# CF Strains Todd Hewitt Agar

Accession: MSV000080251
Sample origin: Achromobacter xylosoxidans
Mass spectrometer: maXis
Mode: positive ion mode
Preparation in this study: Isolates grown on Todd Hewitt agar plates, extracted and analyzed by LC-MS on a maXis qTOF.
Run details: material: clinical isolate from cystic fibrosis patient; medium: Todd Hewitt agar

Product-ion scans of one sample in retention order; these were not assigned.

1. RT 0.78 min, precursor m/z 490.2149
86.0934 7
129.0634 21
133.0596 8
145.0969 7
159.0741 7
169.0964 7
171.0778 16
173.0524 8
189.0857 30
191.0862 8
203.1010 100
217.0809 59
229.1241 10
244.0947 7
245.0701 7
266.1170 7
274.1413 9
288.1136 7

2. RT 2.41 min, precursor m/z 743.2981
126.0525 20
138.0549 24
159.0861 12
160.8839 12
168.0658 35
202.1288 12
215.1638 13
228.0833 32
303.1301 12
318.1179 100
319.1228 20
336.1295 24
501.6519 13
521.2009 17
539.2006 12
576.1797 12
656.2386 13
708.2946 12

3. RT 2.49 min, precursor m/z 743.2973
108.0433 6
126.0544 22
138.0537 11
139.0562 6
168.0639 37
169.0679 4
186.0749 6
204.0863 5
205.0918 6
210.0710 8
228.0844 23
302.1306 3
318.1178 100
319.1195 12
336.1291 7
521.1949 4
522.2031 10
539.2078 6

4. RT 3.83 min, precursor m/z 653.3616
110.0664 36
115.0846 23
120.0813 45
198.1235 30
211.1450 26
212.1390 28
226.1179 64
227.1016 24
230.1108 57
231.1136 26
244.1300 100
266.1239 29
340.1626 46
344.1808 28
391.2330 28
427.2542 31
428.2124 65
500.2302 30

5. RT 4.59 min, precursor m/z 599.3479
116.0700 30
197.1282 39
200.1384 21
211.1441 49
229.1530 29
230.1111 28
326.2043 19
331.1628 32
343.1822 20
376.2291 20
395.2607 20
444.2064 18
473.2775 100
474.2750 25
477.1277 29
525.2883 20
534.9301 22
592.3972 18

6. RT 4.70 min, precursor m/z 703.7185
200.1369 27
201.1378 32
225.1210 24
228.1334 25
229.1536 23
245.1123 100
252.0267 15
341.1846 15
342.1876 15
343.1967 14
344.1810 20
455.2720 16
473.2772 48
474.2807 23
583.3287 33
584.3152 20
638.3445 20
700.4024 20

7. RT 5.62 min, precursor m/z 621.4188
115.0364 8
187.1090 10
189.9614 9
200.7748 8
227.0282 10
252.1279 8
253.1359 10
259.1074 10
302.3731 8
320.9326 9
333.7906 9
413.9779 8
441.9558 8
453.1805 10
539.9836 8
561.2052 13
573.5116 12
621.4175 100

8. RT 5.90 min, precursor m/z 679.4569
175.1168 11
205.1187 14
240.8982 12
351.2239 13
361.9826 11
411.9816 11
453.1901 11
459.8953 14
469.0077 12
472.9812 13
496.8018 12
502.9219 18
521.9384 11
587.0050 11
607.3102 13
620.3540 11
676.0018 11
679.4639 100

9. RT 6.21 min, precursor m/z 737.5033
115.0748 15
147.0785 12
175.1329 14
176.0338 13
176.0663 12
280.9641 11
302.1693 11
343.2307 13
419.7701 11
423.0715 12
437.1970 17
551.1492 13
608.3798 14
635.2310 11
642.2548 14
644.0193 14
646.9386 12
737.5029 100

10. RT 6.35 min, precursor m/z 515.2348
118.9734 11
187.1088 12
187.8764 14
198.9750 100
216.8088 14
216.9866 18
217.0255 11
246.9775 17
251.0273 11
251.8595 10
299.2628 14
354.1959 14
363.2358 11
377.0575 13
423.1837 21
423.2386 14
425.9914 14
515.2330 48

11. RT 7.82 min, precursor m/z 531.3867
120.0818 12
192.1843 12
203.0004 12
214.9890 11
227.1089 13
235.0685 16
245.2622 16
259.1776 22
263.8874 10
283.2309 12
311.2625 12
326.8390 9
343.1234 9
381.0750 10
441.9763 9
497.3073 9
529.2718 13
531.3876 100

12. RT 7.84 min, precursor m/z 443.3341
84.0806 10
120.0097 10
135.0026 8
175.0351 8
182.9739 10
198.8662 9
201.0392 9
214.1559 9
247.9873 10
272.9343 8
283.2536 9
310.1827 11
315.1849 9
341.3356 9
373.1375 10
377.3426 8
441.2654 10
443.3342 100

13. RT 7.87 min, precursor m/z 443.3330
107.0807 12
107.9754 18
165.8921 15
176.0650 10
185.1667 15
195.9921 12
212.8778 9
245.1188 10
246.0534 9
283.2606 8
299.9025 11
311.9850 9
340.3243 10
356.9920 12
358.1461 14
373.3527 17
441.2072 8
443.3331 100

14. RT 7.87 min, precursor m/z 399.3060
48.9273 12
92.9542 11
95.0842 13
140.9616 7
172.1697 12
268.1084 7
278.7286 9
282.1977 9
296.2883 9
310.2739 9
310.7538 17
313.0288 11
329.1897 10
343.2114 17
367.0188 8
367.0645 8
397.1713 14
399.3038 100

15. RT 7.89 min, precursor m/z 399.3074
131.0045 7
150.0902 12
158.1097 15
164.9258 12
176.0651 6
193.8883 5
206.9678 11
209.8606 8
210.9853 7
236.9068 7
245.8820 13
271.0036 8
295.2013 10
353.2274 9
380.2990 6
381.3503 7
395.4381 7
399.3080 100

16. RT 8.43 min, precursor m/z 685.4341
136.9057 7
149.0254 9
176.0309 11
180.0601 7
257.9276 8
286.9060 7
289.0819 8
294.0889 7
353.2639 100
354.2701 26
357.1387 11
390.2293 8
399.1549 8
456.9286 7
493.9435 8
519.2577 10
682.3430 7
685.4363 50

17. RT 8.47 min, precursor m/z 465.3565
132.1039 6
150.8368 5
153.0987 7
218.0346 4
249.1385 4
285.0309 4
286.8361 4
311.2927 12
353.2300 5
368.3527 12
368.4000 5
368.7359 5
369.3545 5
432.9175 4
459.8454 5
462.0434 4
463.2905 4
465.3546 100

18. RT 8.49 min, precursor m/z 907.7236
182.0534 4
184.0706 4
223.9538 4
242.2823 5
244.9796 5
264.1787 5
391.1499 4
465.3557 100
465.5059 4
466.3609 31
467.3620 13
467.4346 5
487.1160 4
519.2637 7
564.9326 4
623.2537 4
627.2454 5
767.5299 4

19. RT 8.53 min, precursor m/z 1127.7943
135.0004 6
210.1112 5
263.9195 6
286.1353 5
337.2274 5
352.0290 5
373.1762 5
463.8128 6
464.3824 5
465.0252 6
465.3547 100
466.3551 28
466.4182 6
467.3652 11
473.3430 5
547.4673 5
679.4143 5
681.4137 7

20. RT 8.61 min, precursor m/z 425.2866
51.0793 7
81.0659 7
84.0788 7
97.1031 6
105.0723 8
124.9776 6
129.1002 6
155.0091 6
176.0573 6
179.1915 7
186.1067 8
280.9503 6
285.2316 6
297.1823 6
324.3279 11
405.1707 6
423.3817 6
425.2866 100

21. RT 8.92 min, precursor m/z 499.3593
166.0461 6
175.0381 9
184.8826 9
243.1158 12
264.8443 7
305.0684 7
328.2892 10
329.1397 11
335.2120 6
341.2078 9
349.3231 6
385.1725 5
444.3536 7
451.2864 7
485.3705 6
497.2854 7
497.3253 9
499.3591 100

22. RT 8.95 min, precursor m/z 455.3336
120.0774 10
166.8975 16
174.9854 12
176.0626 13
177.0135 11
184.8890 13
198.1215 11
250.1870 11
260.7931 13
301.1159 10
386.4335 12
393.2000 9
409.2667 13
413.2659 11
439.2473 9
452.1058 9
453.3324 10
455.3345 100

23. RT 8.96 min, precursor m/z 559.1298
191.0670 10
215.1144 10
223.0647 11
226.0585 13
229.0243 11
253.1388 13
263.8550 11
275.7961 12
301.2100 100
302.0549 12
302.2156 41
303.2190 10
355.0681 11
357.1427 10
393.1725 10
473.1371 12
519.3078 11
559.1289 29

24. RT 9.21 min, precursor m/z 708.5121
162.0537 15
439.2031 19
481.2928 17
495.2620 52
496.3814 17
497.2787 18
535.4642 18
537.4855 22
551.3290 77
551.4095 16
552.3255 28
563.5027 28
564.4851 18
565.5055 21
607.3892 100
608.3962 36
609.3890 32
663.4553 46

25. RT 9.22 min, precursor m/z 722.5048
81.0767 7
107.9673 5
111.1152 10
151.1462 7
184.0191 8
184.1135 5
346.8084 8
495.2682 6
551.4961 5
577.5106 6
578.5199 10
579.5245 6
606.9975 5
607.3934 5
663.4500 6
664.4487 5
685.4361 100
686.4373 21

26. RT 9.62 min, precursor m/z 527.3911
80.9514 12
101.0645 8
127.1090 8
157.0842 9
162.0511 9
162.9177 7
184.8891 23
238.1386 9
243.1188 7
257.2546 8
305.1134 9
311.2976 8
373.1381 8
393.1568 7
444.7055 7
469.4861 8
479.7457 8
527.3921 100

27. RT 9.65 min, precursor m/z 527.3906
64.9925 12
100.0776 12
109.0979 14
132.9846 11
184.8932 15
190.9048 15
191.0257 12
191.8976 10
199.1244 14
240.8827 12
298.3040 11
367.1904 11
381.1523 12
438.2643 13
447.4679 14
449.5266 11
467.3817 11
527.3909 100

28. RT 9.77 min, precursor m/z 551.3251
86.0996 23
109.0959 20
115.1087 17
158.0902 17
172.1098 21
228.1285 21
234.1123 19
262.1284 16
279.1591 17
325.1662 16
389.2286 16
413.2640 19
414.2713 51
498.4514 17
534.4796 16
545.8406 17
548.5657 18
551.3249 100

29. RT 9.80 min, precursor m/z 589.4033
125.8704 12
129.1635 14
133.0833 9
147.1409 12
188.2144 10
197.1097 8
199.1299 100
200.1356 11
247.1993 9
290.2459 9
297.2235 8
307.3049 8
310.2987 8
315.1430 10
376.9995 9
413.2632 10
417.2480 10
459.3267 9

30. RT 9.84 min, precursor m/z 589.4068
119.0904 13
151.8636 15
158.9583 12
176.0652 12
197.1113 18
199.1299 100
200.1364 25
209.1499 16
278.1914 13
310.3116 30
347.7936 12
365.1021 11
413.2617 36
425.1054 11
435.1984 15
459.3583 12
587.4675 12
587.5540 18

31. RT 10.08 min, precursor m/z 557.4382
141.1081 10
176.0573 10
181.0672 8
184.8975 8
231.1048 11
268.9882 8
284.8121 9
311.2940 9
352.7905 8
389.3346 8
418.0442 8
457.2881 9
458.2853 14
494.3369 10
514.3590 8
515.3102 13
533.7493 9
557.4375 100

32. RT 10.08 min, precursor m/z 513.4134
113.0915 8
133.0856 7
146.9168 6
176.0599 6
177.1616 6
179.0984 8
236.0692 10
283.2604 11
311.2940 7
342.1703 8
371.1618 7
380.3108 7
389.2404 7
473.3705 7
497.4534 7
510.8496 7
511.4012 10
513.4123 100

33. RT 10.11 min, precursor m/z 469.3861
132.0990 7
133.1017 6
184.8830 7
197.1267 5
223.1390 6
284.8089 6
305.2281 5
318.0081 6
357.2330 7
372.1558 6
395.3357 5
398.1034 5
399.7154 5
427.3097 6
461.5128 6
467.0985 6
467.3543 9
469.3860 100

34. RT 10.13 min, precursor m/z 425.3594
111.1152 12
140.9595 9
169.1576 14
176.0654 14
193.1917 9
199.1276 16
209.0870 13
221.9144 8
253.0948 9
255.8156 12
311.2874 11
316.2065 9
324.3249 8
351.1723 9
368.1135 11
385.2157 9
423.3578 9
425.3602 100

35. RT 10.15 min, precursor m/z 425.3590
117.0643 7
128.9400 10
135.0837 11
135.1183 10
153.0492 9
181.0860 6
184.8870 9
198.9956 8
200.8676 6
214.2145 6
226.0497 6
250.8825 6
280.8439 8
313.1981 7
355.0757 7
385.1841 9
386.9731 7
425.3602 100

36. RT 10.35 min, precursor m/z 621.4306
109.1127 17
157.0793 14
162.9077 16
262.1177 15
268.9625 15
275.1761 15
286.1728 14
350.8110 13
383.1660 14
429.2765 16
450.9995 14
499.3446 14
511.2680 25
512.2664 17
573.3535 19
618.6064 14
619.3622 52
621.4379 100

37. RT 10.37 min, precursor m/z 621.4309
87.0411 11
131.0684 10
144.0778 13
182.9877 10
254.9800 11
278.9748 10
280.1215 13
325.2920 11
333.3004 13
429.2804 10
437.2126 11
479.2540 10
511.2607 16
573.3782 11
617.9043 11
618.9029 10
619.3591 100
621.4327 67

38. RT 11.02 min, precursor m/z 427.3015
101.0564 15
134.0159 12
147.1096 11
172.1203 11
176.0625 29
184.8883 20
190.9048 11
227.1507 17
239.0597 14
257.1747 13
258.8863 10
299.2360 11
324.3136 10
341.1010 13
387.2466 11
425.2817 11
425.3690 17
427.3016 100

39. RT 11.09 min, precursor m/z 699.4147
87.0486 16
135.0007 13
158.9636 18
179.1121 16
204.0621 15
258.1561 14
275.1104 13
303.8963 13
325.0020 13
402.8221 14
417.2487 14
471.3321 14
532.9974 14
551.3315 15
554.3697 14
563.5000 14
645.3612 36
699.4163 100

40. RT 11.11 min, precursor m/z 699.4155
90.9775 15
115.0768 9
134.9798 8
162.0486 8
176.0653 8
187.0654 8
219.1687 8
227.9546 8
243.9348 9
335.0665 10
346.7751 8
398.9051 10
423.3779 9
516.0198 9
614.4253 8
645.3819 11
697.4891 8
699.4126 100

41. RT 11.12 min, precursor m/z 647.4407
123.0782 28
168.0733 28
176.0615 31
195.0612 26
204.1577 25
243.9379 27
260.1676 25
404.6550 28
441.2705 24
443.0052 29
443.3191 28
445.0075 26
467.2920 25
510.2333 29
513.9717 25
538.4123 25
587.4343 28
647.4410 100

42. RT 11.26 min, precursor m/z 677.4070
175.0302 15
176.0706 14
243.9443 12
268.0567 13
270.0000 13
283.2677 14
357.3457 13
371.1593 15
406.8133 13
411.9133 19
482.8160 14
562.0151 13
585.5278 12
631.4132 14
666.2843 16
671.1835 14
675.5889 15
677.4077 100

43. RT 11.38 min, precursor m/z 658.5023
90.9793 12
105.0111 11
156.9544 11
158.9690 14
207.0592 11
226.9475 10
301.2053 11
371.1588 11
432.2191 14
433.2323 12
474.0277 11
542.1311 11
546.3746 13
547.3825 22
617.3005 11
632.9318 12
656.4867 21
658.4998 100

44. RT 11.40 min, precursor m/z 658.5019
66.9381 15
90.9775 14
158.9653 20
176.0627 14
195.0029 15
207.0624 15
226.9481 17
246.0132 15
270.9744 13
273.1812 16
275.9185 17
320.8577 14
453.9085 13
489.3202 14
546.3140 14
546.3777 22
656.6011 15
658.5040 100

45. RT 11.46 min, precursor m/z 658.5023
80.9480 8
87.0449 9
132.9874 7
133.0812 7
161.0205 7
161.0608 8
181.0835 7
244.0872 8
252.8814 7
283.1510 8
396.6812 9
437.2005 7
546.3711 38
547.3752 18
602.5638 8
621.0269 9
656.4910 17
658.5013 100

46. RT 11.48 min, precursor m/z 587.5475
82.9435 13
140.0733 11
166.0946 13
176.0650 11
184.8869 10
199.1329 10
206.8992 10
226.9411 11
266.0002 13
285.8127 11
296.8569 10
299.1424 10
309.1196 15
319.0581 13
329.2368 12
439.3554 11
502.4584 10
587.5499 100

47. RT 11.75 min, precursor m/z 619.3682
158.9634 13
175.0331 14
175.9575 12
216.9313 20
252.8738 12
256.1562 17
256.2612 13
301.2442 14
310.3029 12
312.9982 12
437.2797 13
503.3736 17
573.3820 13
616.5751 17
617.3732 12
617.4711 12
617.5707 25
619.3653 100

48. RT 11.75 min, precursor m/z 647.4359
135.0054 18
145.0844 15
193.0399 18
225.8827 16
243.9445 17
322.0701 14
352.8025 14
359.7970 13
371.2328 14
377.0815 15
530.3665 15
608.4216 100
608.4856 22
609.4288 47
609.4906 17
610.4118 15
645.4933 24
647.4415 37

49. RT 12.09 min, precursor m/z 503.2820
90.9832 13
131.0865 11
134.0160 14
134.0552 12
146.0242 14
164.9233 14
172.9874 13
175.0302 16
176.0574 11
177.0109 13
184.8924 12
200.9482 13
228.9281 11
301.2160 15
399.2410 17
411.2801 16
457.2750 35
503.2829 100

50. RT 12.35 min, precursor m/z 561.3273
90.9719 14
147.0038 12
176.0576 13
190.9574 11
195.9982 14
204.0585 12
289.8808 15
359.9514 12
381.3084 11
513.2154 13
515.3230 15
521.4128 13
533.4012 13
544.2220 11
559.3824 59
559.5153 100
559.7060 12
561.3240 66

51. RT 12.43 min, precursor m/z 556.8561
83.0267 41
134.0205 49
158.9618 43
162.0459 80
193.0062 48
216.9214 63
218.9192 85
218.9507 52
219.0949 47
226.9497 58
227.2765 42
230.9807 50
283.9772 48
327.1910 42
334.8114 44
352.9015 49
371.2202 55
554.3737 100

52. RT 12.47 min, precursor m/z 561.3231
81.0733 15
158.9613 14
162.0531 17
163.0044 15
215.0275 14
242.2863 12
261.0924 14
297.1216 14
320.3102 13
321.2787 15
323.9567 18
458.2824 13
515.3311 22
535.6263 17
536.3535 16
558.4625 12
559.3838 70
559.5244 100

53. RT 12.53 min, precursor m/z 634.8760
87.0446 21
90.9778 17
132.9844 16
135.0048 20
137.0684 18
162.0494 27
176.0569 18
226.9517 100
228.9546 17
252.8758 28
300.9497 16
306.8793 18
310.3191 17
346.8668 22
405.9427 16
513.4612 21
549.3240 16
631.4017 16

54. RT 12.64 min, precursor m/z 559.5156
90.9793 15
134.9998 13
158.9616 25
170.0635 12
177.1166 12
196.9898 15
217.9460 15
227.2766 15
228.1646 15
288.9502 16
298.9705 12
354.8995 14
452.2578 14
512.0397 12
515.3209 18
556.5472 12
557.4357 13
559.5130 100

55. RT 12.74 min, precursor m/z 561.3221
90.9746 12
158.9650 14
162.9965 14
175.0329 14
184.9831 13
226.9494 13
242.2920 12
247.2433 14
256.9646 12
270.9745 17
285.1581 11
299.3058 12
399.2427 13
428.1485 15
515.3137 17
559.3781 62
559.5175 46
561.3292 100

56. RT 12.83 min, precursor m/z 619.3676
133.0835 13
135.0030 12
162.0513 14
176.0707 15
215.1322 12
236.0757 15
239.1523 14
275.0212 16
341.2558 13
479.0237 12
481.1842 15
537.3909 15
559.5442 17
573.3657 22
575.3815 12
615.5965 19
616.5793 18
619.3685 100

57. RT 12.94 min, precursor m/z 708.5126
200.9508 7
216.9176 12
284.9169 7
302.0176 8
439.2023 9
494.1482 7
495.2670 25
496.2719 15
497.2659 11
551.3300 93
552.3323 42
552.4293 9
607.3923 100
608.3973 33
663.4545 66
664.4583 25
705.5054 10
705.6646 8

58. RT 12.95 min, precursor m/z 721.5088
158.9587 9
163.1465 8
178.9712 9
216.9202 14
226.9503 10
319.2134 9
365.2209 10
431.8717 8
495.2624 18
495.2934 10
551.3267 10
552.5181 8
572.3990 8
607.3947 16
663.4629 10
685.4349 100
686.4349 11
687.4591 8

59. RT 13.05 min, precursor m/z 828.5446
124.0873 11
164.1199 13
164.8644 11
165.1131 27
165.8742 12
165.9331 14
166.0959 100
167.0873 12
167.1061 16
273.1808 11
349.0067 11
420.8886 23
438.8844 11
663.4516 15
664.4494 14
685.4371 37
692.9457 11
701.3997 11

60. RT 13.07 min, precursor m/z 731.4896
663.4514 3
685.4370 5
686.4402 100
686.5186 5
687.4445 73
688.4463 21
705.4352 4

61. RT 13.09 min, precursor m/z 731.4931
158.9655 5
163.0042 4
226.9515 4
362.9251 4
402.1998 4
607.4071 5
663.4545 5
685.4340 17
686.4401 100
686.5453 4
687.4423 94
688.4468 29
688.5365 4
689.4405 7
705.4469 6
727.4874 4
727.9667 4
728.9922 4

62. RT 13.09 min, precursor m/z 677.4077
87.0412 4
162.9941 4
200.9549 7
270.9870 4
426.5092 4
439.2034 10
439.2855 5
495.2688 62
496.2726 19
551.0747 5
551.3282 100
552.3297 26
607.3904 95
607.5417 4
608.3950 32
663.4563 54
664.4628 14
677.4103 12

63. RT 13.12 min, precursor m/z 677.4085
88.1145 5
200.9468 15
226.9442 5
378.9669 5
396.9184 6
446.8840 5
468.3411 5
495.2663 68
496.2673 28
551.3284 100
552.3331 14
607.3905 82
607.4638 8
607.5117 5
608.3895 22
663.4559 59
664.4571 20
677.4030 19

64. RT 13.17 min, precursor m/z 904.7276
135.0049 11
200.9490 11
206.1391 10
226.9511 43
241.1078 10
242.2824 100
243.1215 11
362.9225 30
410.8481 11
430.9175 18
498.9098 13
566.8864 17
607.3902 12
647.4172 11
663.4537 19
664.4559 12
665.4556 11
762.4979 12

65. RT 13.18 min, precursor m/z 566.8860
54.0799 7
66.8988 9
90.9764 21
152.1474 7
158.9623 36
162.0556 10
170.9612 6
226.9498 100
227.9545 15
230.9228 8
242.2942 9
282.2772 9
283.2835 6
294.9320 7
297.0581 6
327.3557 7
357.1378 6
371.0469 9

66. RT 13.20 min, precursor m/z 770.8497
110.0823 7
111.0899 7
131.0318 8
158.9640 25
159.9699 7
175.0589 7
226.9506 100
228.9579 8
243.9438 7
294.9384 10
298.0190 7
362.9232 30
364.9317 21
430.9126 41
498.9014 12
566.8901 7
767.3843 8
767.4805 7
